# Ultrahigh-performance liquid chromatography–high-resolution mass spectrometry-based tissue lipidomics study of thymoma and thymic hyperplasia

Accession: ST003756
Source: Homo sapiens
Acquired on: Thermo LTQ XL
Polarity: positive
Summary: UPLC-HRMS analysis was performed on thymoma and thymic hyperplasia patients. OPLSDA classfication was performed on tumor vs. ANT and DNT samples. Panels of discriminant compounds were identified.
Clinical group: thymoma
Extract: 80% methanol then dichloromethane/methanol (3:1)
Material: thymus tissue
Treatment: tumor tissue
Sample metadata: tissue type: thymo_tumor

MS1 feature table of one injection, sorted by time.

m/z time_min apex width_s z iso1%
766.648 7.18 1.4e4 7 - -
575.488 7.18 1.1e4 16 - -
786.514 7.18 1.0e4 9 - -
198.303 7.19 5.9e4 13 - -
778.537 7.19 2.6e4 12 - -
815.551 7.19 1.4e4 15 - -
886.580 7.21 2.1e4 11 - -
575.464 7.21 1.3e4 8 - -
577.489 7.21 1.3e4 11 - -
758.780 7.21 1.1e4 10 - -
214.090 7.21 1.1e4 12 - -
758.749 7.21 1.1e4 12 - -
758.725 7.22 1.5e4 9 - -
818.567 7.22 1.3e4 32 - -
382.331 7.22 1.1e4 8 - -
200.174 7.24 3.5e4 7 - -
784.451 7.24 1.6e4 15 - -
785.475 7.24 1.1e4 11 - -
740.542 7.24 1.1e4 10 - -
779.541 7.24 1.0e4 14 - -
784.538 7.25 6.1e4 7 - -
810.627 7.25 4.8e4 12 1 36
810.570 7.25 4.3e4 11 1 49
782.538 7.25 3.4e4 4 1 31
782.595 7.25 3.1e4 12 - -
758.487 7.25 2.1e4 11 - -
716.499 7.25 1.5e4 7 - -
114.066 7.25 1.1e4 8 - -
339.345 7.25 1.0e4 17 - -
692.559 7.27 7.0e4 13 1 43
782.608 7.27 2.4e4 8 - -
810.543 7.27 1.1e4 7 - -
758.620 7.28 5.2e4 6 - -
784.638 7.28 5.0e4 9 - -
238.144 7.28 1.7e4 28 - -
782.530 7.28 1.5e4 8 1 69
966.173 7.28 1.4e4 8 - -
816.573 7.28 1.3e4 8 - -
200.167 7.29 2.2e4 7 - -
810.550 7.29 1.4e4 11 - -
810.675 7.29 1.4e4 6 - -
811.643 7.29 1.3e4 6 - -
810.532 7.29 1.2e4 12 - -
814.612 7.29 1.1e4 20 - -
822.598 7.31 1.0e5 12 - -
758.547 7.31 9.6e4 11 1 48
784.552 7.31 9.5e4 12 - -
792.608 7.31 2.9e4 20 - -
809.608 7.31 2.1e4 11 - -
705.569 7.31 2.1e4 3 - -
774.564 7.31 2.1e4 5 - -
784.699 7.31 2.0e4 9 - -
785.660 7.31 2.0e4 8 - -
811.576 7.31 1.5e4 11 - -
810.526 7.31 1.2e4 11 - -
719.533 7.31 1.1e4 9 - -
799.591 7.32 2.7e4 8 1 27
382.331 7.32 1.5e4 13 - -
736.528 7.32 1.2e4 21 - -
823.542 7.32 1.1e4 17 - -
682.540 7.34 2.5e4 19 1 45
200.168 7.35 3.0e4 11 - -
759.541 7.35 2.6e4 13 - -
800.665 7.35 1.6e4 14 - -
823.601 7.37 5.1e4 12 1 30
732.573 7.37 1.1e4 5 - -
800.557 7.38 9.7e4 10 1 44
720.575 7.38 1.7e4 18 - -
198.301 7.40 4.2e4 3 - -
966.159 7.40 1.7e4 13 - -
786.569 7.40 1.5e4 4 - -
618.344 7.40 1.1e4 6 - -
601.485 7.40 1.0e4 18 - -
769.545 7.41 1.4e4 20 - -
784.563 7.43 9.6e4 17 - -
886.630 7.43 7.5e4 12 1 54
177.034 7.43 5.5e4 31 - -
601.497 7.43 1.4e4 6 - -
250.956 7.43 1.1e4 29 - -
794.566 7.44 5.0e4 11 1 62
785.626 7.44 3.2e4 23 - -
759.606 7.44 2.6e4 20 - -
170.066 7.44 2.4e4 25 - -
748.495 7.44 1.4e4 4 - -
748.559 7.44 1.4e4 10 - -
819.624 7.44 1.3e4 5 - -
192.150 7.44 1.3e4 12 - -
804.588 7.44 1.1e4 12 - -
702.588 7.44 1.0e4 8 - -
742.608 7.46 1.5e4 11 - -
743.603 7.46 1.2e4 18 - -
844.619 7.46 1.1e4 7 1 80
768.565 7.47 8.2e4 14 1 41
794.675 7.47 2.8e4 12 1 55
768.517 7.47 2.0e4 9 - -
358.368 7.47 1.1e4 21 - -
783.551 7.47 1.1e4 7 - -
816.585 7.49 2.6e4 13 - -
768.653 7.49 2.2e4 9 - -
766.618 7.49 1.4e4 16 - -
795.634 7.50 3.4e4 12 - -
200.170 7.50 2.8e4 10 - -
392.287 7.50 2.0e4 30 - -
184.073 7.50 1.4e4 46 - -
784.636 7.52 3.0e4 5 1 45
792.563 7.52 2.7e4 9 - -
103.111 7.52 2.5e4 6 - -
198.654 7.52 1.6e4 13 - -
768.669 7.52 1.4e4 10 - -
187.126 7.52 1.4e4 15 - -
748.595 7.52 1.1e4 8 - -
103.122 7.52 1.1e4 8 - -
429.405 7.53 1.1e5 24 - -
198.303 7.53 3.9e4 7 - -
794.522 7.53 1.8e4 10 - -
785.520 7.53 1.2e4 9 - -
785.552 7.55 2.3e4 11 - -
794.665 7.55 1.5e4 11 - -
794.708 7.55 1.3e4 9 - -
184.169 7.55 1.3e4 52 - -
855.576 7.55 1.2e4 35 - -
100.512 7.56 2.3e4 9 - -
817.589 7.56 1.4e4 14 - -
758.511 7.58 2.7e4 10 - -
794.666 7.58 2.3e4 5 - -
814.558 7.58 2.2e4 14 1 53
800.654 7.58 1.5e4 9 - -
812.625 7.59 2.8e4 7 - -
200.168 7.59 2.7e4 3 - -
758.636 7.59 2.2e4 8 1 48
782.593 7.59 1.6e4 5 - -
768.654 7.59 1.2e4 5 - -
114.066 7.59 1.1e4 22 - -
422.302 7.59 1.1e4 22 - -
274.274 7.62 2.0e4 37 - -
772.622 7.62 1.9e4 12 - -
772.559 7.62 1.5e4 11 - -
783.596 7.62 1.3e4 14 - -
758.672 7.62 1.3e4 9 - -
250.957 7.62 1.1e4 12 - -
785.555 7.64 1.8e4 4 - -
759.615 7.64 1.8e4 15 - -
198.299 7.65 4.0e4 7 - -
784.627 7.65 3.6e4 11 - -
784.538 7.65 2.4e4 10 - -
720.580 7.65 1.6e4 32 - -
724.401 7.65 1.3e4 5 - -
860.614 7.67 6.1e4 19 - -
746.591 7.67 3.0e4 7 - -
810.500 7.67 1.2e4 5 - -
724.442 7.68 2.2e4 12 - -
728.538 7.68 2.1e4 12 - -
724.630 7.68 1.8e4 14 - -
724.688 7.68 1.2e4 11 - -
132.102 7.70 7.2e4 38 - -
725.578 7.70 1.9e4 5 - -
834.553 7.70 1.7e4 9 - -
724.415 7.70 1.6e4 10 1 57
724.366 7.70 1.3e4 6 3 117
707.517 7.70 1.1e4 16 - -
837.601 7.71 2.8e4 12 - -
725.466 7.71 2.4e4 10 - -
160.897 7.71 1.4e4 6 - -
161.008 7.71 1.1e4 5 - -
811.632 7.73 3.8e4 12 1 31
746.509 7.73 3.7e4 14 1 37
759.552 7.73 1.8e4 4 - -
758.625 7.73 1.6e4 8 - -
202.653 7.73 1.4e4 17 - -
181.385 7.73 1.3e4 16 - -
738.545 7.73 1.2e4 8 - -
665.460 7.74 4.7e4 10 - -
706.513 7.74 2.6e4 10 - -
840.493 7.74 1.5e4 14 - -
502.292 7.74 1.2e4 17 - -
754.560 7.74 1.0e4 6 - -
725.560 7.75 5.7e4 14 1 24
724.459 7.75 3.5e4 12 - -
200.169 7.75 3.4e4 6 - -
181.134 7.75 2.5e4 15 - -
724.641 7.75 1.8e4 12 - -
680.444 7.75 1.8e4 8 1 68
315.479 7.75 1.1e4 17 - -
680.510 7.77 3.7e4 12 1 39
710.518 7.78 4.1e4 16 1 31
764.572 7.78 2.8e4 15 - -
800.662 7.78 1.7e4 7 - -
733.534 7.78 1.2e4 13 - -
780.589 7.80 7.4e4 14 - -
766.592 7.80 2.5e4 15 - -
724.616 7.80 2.0e4 15 - -
750.607 7.80 1.9e4 13 - -
810.661 7.80 1.5e4 7 - -
608.380 7.80 1.5e4 12 - -
752.569 7.80 1.4e4 6 - -
618.336 7.80 1.2e4 21 - -
122.125 7.80 1.1e4 35 - -
846.635 7.80 1.1e4 9 - -
762.541 7.81 4.3e4 9 - -
750.593 7.81 2.1e4 15 - -
607.375 7.81 2.0e4 16 - -
674.511 7.81 1.9e4 24 - -
750.473 7.81 1.7e4 15 - -
750.500 7.81 1.7e4 5 1 51
966.147 7.81 1.7e4 16 - -
551.309 7.81 1.5e4 26 - -
750.495 7.81 1.5e4 15 1 57
724.413 7.81 1.4e4 4 - -
750.635 7.81 1.3e4 4 - -
198.300 7.83 4.3e4 7 - -
1046.792 7.83 4.1e4 14 1 73
200.165 7.83 3.4e4 6 - -
736.542 7.83 2.1e4 12 1 51
747.597 7.83 2.0e4 17 - -
552.305 7.83 1.4e4 14 - -
680.460 7.84 2.3e4 9 - -
930.605 7.84 1.9e4 12 - -
187.638 7.84 1.5e4 14 - -
1000.786 7.84 1.4e4 17 - -
784.656 7.84 1.3e4 9 - -
680.539 7.84 1.3e4 6 - -
658.540 7.86 7.6e4 11 - -
863.633 7.86 5.1e4 20 - -
551.300 7.86 1.7e4 17 - -
304.300 7.86 1.7e4 66 - -
663.470 7.86 1.5e4 9 - -
701.409 7.86 1.4e4 18 - -
765.577 7.86 1.4e4 15 - -
844.620 7.86 1.2e4 14 1 66
795.645 7.86 1.2e4 9 - -
412.377 7.86 1.1e4 8 - -
754.537 7.87 9.7e4 12 1 43
759.540 7.87 1.4e4 8 - -
795.573 7.87 1.2e4 4 - -
685.436 7.87 1.2e4 15 - -
784.519 7.87 1.2e4 11 - -
384.335 7.87 1.1e4 13 - -
758.639 7.87 1.0e4 10 - -
200.163 7.89 3.0e4 9 - -
771.626 7.89 2.4e4 6 - -
495.238 7.89 1.7e4 17 - -
770.577 7.89 1.4e4 11 - -
801.561 7.89 1.3e4 13 - -
237.091 7.90 8.0e4 25 - -
167.013 7.90 4.6e4 28 - -
198.302 7.90 4.0e4 5 - -
806.603 7.90 1.7e4 8 - -
607.380 7.90 1.4e4 13 - -
771.591 7.90 1.2e4 8 - -
730.536 7.90 1.1e4 14 - -
118.086 7.92 7.5e4 71 - -
659.544 7.92 3.2e4 12 1 24
189.102 7.92 2.0e4 12 - -
839.623 7.92 1.9e4 13 - -
781.556 7.92 1.5e4 12 - -
422.302 7.92 1.4e4 12 - -
759.605 7.93 1.6e4 8 - -
785.564 7.93 1.4e4 6 - -
834.573 7.93 1.2e4 6 - -
750.519 7.95 4.2e4 6 1 40
810.626 7.95 3.3e4 13 - -
794.583 7.95 2.9e4 17 1 49
810.573 7.95 2.5e4 7 1 47
406.329 7.95 2.3e4 10 1 34
100.512 7.95 1.9e4 12 - -
768.622 7.95 1.7e4 12 1 57
250.956 7.95 1.4e4 15 - -
834.627 7.95 1.2e4 9 - -
705.608 7.95 1.1e4 7 - -
810.658 7.95 1.1e4 6 - -
744.623 7.95 1.0e4 11 - -
338.341 7.96 4.9e4 13 1 18
684.555 7.96 1.6e4 10 1 54
732.531 7.96 1.6e4 7 - -
116.143 7.96 1.3e4 11 - -
818.567 7.96 1.2e4 12 - -
770.636 7.96 1.0e4 8 - -
174.160 7.98 3.8e4 15 - -
1076.029 7.98 3.4e4 7 1 64
608.524 7.98 2.1e4 8 1 50
576.474 7.98 1.6e4 8 - -
186.044 7.99 5.2e4 19 - -
583.576 7.99 4.5e4 6 1 39
560.500 7.99 3.1e4 6 1 38
1098.010 7.99 1.9e4 4 1 76
228.196 7.99 1.5e4 19 - -
520.508 8.01 9.1e4 9 1 39
704.559 8.01 4.0e4 8 1 47
921.857 8.01 2.8e4 4 1 47
864.636 8.01 1.4e4 17 - -
810.648 8.01 1.1e4 13 - -
746.531 8.02 5.0e4 12 1 50
125.986 8.02 1.5e4 9 - -
338.329 8.02 1.1e4 20 - -
862.630 8.04 7.4e4 21 - -
103.111 8.04 2.9e4 14 - -
495.220 8.04 1.3e4 12 - -
187.126 8.04 1.1e4 20 - -
734.526 8.07 9.9e4 13 1 45
744.605 8.07 2.5e4 8 - -
750.597 8.07 2.0e4 8 - -
802.572 8.07 1.8e4 17 - -
1117.908 8.07 1.5e4 8 - -
198.298 8.08 5.4e4 5 - -
200.166 8.08 3.9e4 12 - -
772.523 8.08 3.6e4 12 1 57
734.786 8.08 2.2e4 5 2 69
782.602 8.08 1.8e4 12 - -
735.419 8.08 1.7e4 11 - -
734.242 8.08 1.7e4 5 - -
772.541 8.08 1.1e4 6 - -
756.550 8.10 8.2e4 11 1 41
734.502 8.10 7.7e4 14 1 48
735.516 8.10 6.8e4 10 1 35
734.470 8.10 5.2e4 11 1 52
734.315 8.10 2.5e4 7 - -
818.521 8.10 1.8e4 9 - -
495.230 8.10 1.4e4 5 - -
735.196 8.10 1.4e4 5 - -
735.337 8.10 1.3e4 5 - -
728.825 8.10 1.2e4 9 - -
734.268 8.10 1.2e4 6 - -
753.581 8.10 1.1e4 6 - -
745.562 8.10 1.0e4 4 2 147
751.563 8.11 3.2e4 6 - -
163.128 8.11 2.3e4 5 - -
183.770 8.11 2.1e4 9 - -
734.900 8.11 1.8e4 10 2 83
733.568 8.11 1.8e4 9 - -
735.012 8.11 1.7e4 5 3 87
734.226 8.11 1.6e4 6 1 67
736.889 8.11 1.5e4 11 - -
735.102 8.11 1.4e4 8 3 171
734.983 8.11 1.3e4 7 - -
762.540 8.13 8.3e4 11 1 46
200.168 8.13 3.7e4 5 - -
183.896 8.13 3.3e4 11 - -
664.458 8.13 2.7e4 4 - -
734.306 8.13 2.3e4 7 2 115
734.282 8.13 1.9e4 9 2 123
734.208 8.13 1.8e4 6 - -
734.887 8.13 1.7e4 9 2 107
163.240 8.13 1.7e4 6 - -
735.267 8.13 1.5e4 6 - -
735.185 8.13 1.5e4 9 - -
734.959 8.13 1.4e4 9 - -
740.387 8.13 1.3e4 12 - -
851.539 8.13 1.0e4 6 - -
183.645 8.14 6.3e4 13 2 15
735.629 8.14 4.4e4 11 1 33
781.591 8.14 3.8e4 13 - -
734.825 8.14 2.4e4 10 - -
734.948 8.14 1.7e4 8 2 126
735.735 8.14 1.4e4 10 - -
706.516 8.14 1.4e4 11 - -
735.611 8.15 1.1e5 10 - -
798.599 8.15 1.1e5 12 1 39
734.477 8.15 6.8e4 10 1 37
734.679 8.15 6.8e4 10 1 35
734.462 8.15 6.5e4 10 1 44
198.302 8.15 5.8e4 5 - -
734.689 8.15 4.0e4 14 1 59
734.409 8.15 3.9e4 8 3 86
735.672 8.15 2.9e4 13 - -
735.479 8.15 2.8e4 11 - -
734.364 8.15 2.7e4 10 3 188
735.411 8.15 2.1e4 8 - -
735.381 8.15 2.0e4 7 3 75
734.922 8.15 1.9e4 11 2 104
734.196 8.15 1.5e4 6 - -
198.383 8.15 1.2e4 4 - -
735.048 8.15 1.2e4 7 3 138
793.199 8.15 1.1e4 4 - -
1142.307 8.15 1.1e4 4 - -
828.609 8.17 3.9e4 11 1 40
734.357 8.17 2.4e4 7 3 208
850.536 8.17 2.1e4 12 - -
735.358 8.17 1.7e4 7 3 139
186.983 8.17 1.3e4 9 - -
198.220 8.17 1.2e4 23 - -
735.532 8.18 3.9e4 8 - -
778.575 8.18 2.4e4 17 - -
756.559 8.18 1.8e4 4 - -
186.976 8.18 1.4e4 6 - -
760.479 8.20 6.9e4 8 - -
760.718 8.20 6.1e4 18 - -
186.854 8.20 3.0e4 10 - -
760.393 8.21 4.6e4 17 3 189
760.438 8.21 4.6e4 6 - -
166.019 8.21 3.5e4 7 - -
166.130 8.21 2.6e4 9 - -
800.663 8.21 2.5e4 13 - -
840.563 8.21 1.6e4 19 - -
760.204 8.21 1.3e4 5 - -
200.169 8.23 5.1e4 8 - -
564.534 8.23 3.8e4 10 - -
760.307 8.23 3.6e4 10 2 118
760.981 8.23 2.9e4 14 - -
762.659 8.23 2.4e4 5 - -
618.279 8.23 2.1e4 10 - -
